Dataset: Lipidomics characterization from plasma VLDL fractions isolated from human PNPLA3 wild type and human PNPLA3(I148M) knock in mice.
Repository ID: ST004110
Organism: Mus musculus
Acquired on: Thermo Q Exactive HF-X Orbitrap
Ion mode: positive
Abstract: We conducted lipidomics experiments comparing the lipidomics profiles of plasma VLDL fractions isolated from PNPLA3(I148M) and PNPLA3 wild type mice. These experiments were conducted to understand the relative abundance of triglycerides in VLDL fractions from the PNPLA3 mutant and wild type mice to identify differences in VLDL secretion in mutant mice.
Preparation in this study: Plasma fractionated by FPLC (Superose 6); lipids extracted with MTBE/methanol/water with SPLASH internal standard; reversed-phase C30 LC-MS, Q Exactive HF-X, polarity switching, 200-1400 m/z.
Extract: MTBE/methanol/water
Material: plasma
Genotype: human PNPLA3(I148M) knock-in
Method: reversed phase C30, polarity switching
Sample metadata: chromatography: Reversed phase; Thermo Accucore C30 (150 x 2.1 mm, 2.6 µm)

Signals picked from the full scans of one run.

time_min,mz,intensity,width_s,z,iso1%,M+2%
13.19,843.582,4.1e5,13,-,-,-
13.19,753.763,3.9e5,11,-,-,-
13.19,891.653,2.3e5,4,-,-,-
13.21,764.603,6.7e5,11,2,98,-
13.21,703.541,1.9e5,15,-,-,-
13.22,283.080,2.9e5,66,-,-,-
13.22,756.557,2.4e5,20,-,-,-
13.22,260.135,2.3e5,37,-,-,-
13.22,423.345,2.0e5,16,-,-,-
13.22,344.228,1.9e5,17,-,-,-
13.24,224.822,4.6e5,12,-,-,-
13.24,753.239,4.2e5,11,-,-,-
13.24,333.188,4.1e5,13,-,-,-
13.24,226.149,3.9e5,7,-,-,-
13.24,908.604,3.8e5,7,-,-,-
13.24,226.394,2.8e5,7,-,-,-
13.24,703.657,2.6e5,9,-,-,-
13.24,271.227,2.4e5,12,-,-,-
13.24,301.162,1.9e5,61,-,-,-
13.25,751.600,9.2e5,10,-,-,-
13.25,797.651,5.9e5,10,1,53,-
13.25,226.143,4.0e5,8,-,-,-
13.25,791.081,3.3e5,13,-,-,-
13.25,226.399,3.0e5,7,-,-,-
13.25,665.600,2.9e5,18,-,-,-
13.25,684.613,2.7e5,33,-,-,-
13.25,719.649,2.6e5,17,-,-,-
13.25,781.093,2.1e5,3,-,-,-
13.26,925.514,3.2e5,4,-,-,-
13.26,354.336,3.1e5,15,-,-,-
13.26,301.487,2.4e5,11,-,-,-
13.26,245.118,1.8e5,7,-,-,-
13.28,319.172,4.0e5,13,-,-,-
13.28,931.529,2.7e5,8,-,-,-
13.29,279.106,2.4e5,45,-,-,-
13.29,793.552,2.0e5,11,-,-,-
13.29,384.347,1.7e5,28,-,-,-
13.29,585.477,1.5e5,31,-,-,-
13.31,830.567,5.9e5,10,1,48,-
13.31,512.416,5.6e5,554,-,-,-
13.31,780.088,5.1e5,9,2,73,-
13.31,556.442,4.7e5,386,-,-,-
13.31,814.572,3.7e5,11,-,-,-
13.31,232.112,2.6e5,31,-,-,-
13.31,891.652,1.9e5,4,-,-,-
13.31,204.117,1.7e5,12,-,-,-
13.31,345.188,1.6e5,62,-,-,-
13.32,226.191,2.7e5,49,-,-,-
13.32,716.556,2.5e5,29,-,-,-
13.32,791.690,2.4e5,10,-,-,-
13.32,840.590,2.1e5,7,-,-,-
13.34,775.696,2.4e5,17,-,-,-
13.35,770.510,4.7e5,6,-,-,-
13.35,761.688,3.4e5,11,1,55,-
13.35,707.492,3.4e5,18,-,-,-
13.35,229.199,2.7e5,62,-,-,-
13.35,875.756,2.6e5,12,1,65,-
13.35,277.141,2.3e5,48,-,-,-
13.35,265.091,2.2e5,26,-,-,-
13.35,837.592,1.9e5,11,-,-,-
13.35,738.648,1.6e5,14,-,-,-
13.37,493.473,3.2e5,44,-,-,-
13.37,745.695,3.1e5,32,-,-,-
13.37,713.656,2.9e5,12,1,50,-
13.37,339.139,2.4e5,17,-,-,-
13.37,659.514,2.2e5,40,-,-,-
13.38,667.614,3.9e5,47,-,-,-
13.38,474.390,3.0e5,65,-,-,-
13.38,223.070,2.1e5,24,-,-,-
13.38,229.166,2.0e5,41,-,-,-
13.38,266.173,1.6e5,41,-,-,-
13.40,686.440,3.3e5,41,-,-,-
13.40,788.557,3.1e5,10,-,-,-
13.40,735.638,3.0e5,11,-,-,-
13.40,339.345,2.0e5,45,-,-,-
13.40,551.241,1.9e5,19,-,-,-
13.40,313.198,1.9e5,36,-,-,-
13.40,221.176,1.8e5,34,-,-,-
13.40,443.183,1.7e5,35,-,-,-
13.41,885.547,3.2e5,6,-,-,-
13.41,279.093,2.1e5,46,-,-,-
13.41,319.284,1.6e5,37,-,-,-
13.43,774.591,7.7e5,25,-,-,-
13.43,863.564,6.4e5,6,1,41,-
13.43,859.762,2.4e5,15,-,-,-
13.43,374.303,2.4e5,7,-,-,-
13.43,261.131,2.2e5,41,-,-,-
13.43,778.539,2.2e5,5,-,-,-
13.43,351.330,1.9e5,35,-,-,-
13.43,271.227,1.8e5,41,-,-,-
13.44,729.661,8.8e5,15,1,51,-
13.44,603.535,8.1e5,8,1,46,-
13.44,679.576,6.8e5,39,-,-,-
13.44,682.542,3.0e5,9,1,50,-
13.44,376.319,3.0e5,44,-,-,-
13.44,406.329,2.7e5,41,-,-,-
13.44,255.085,2.5e5,47,-,-,-
13.44,814.715,2.5e5,38,-,-,-
13.44,392.314,2.4e5,46,-,-,-
13.44,736.642,1.9e5,8,-,-,-
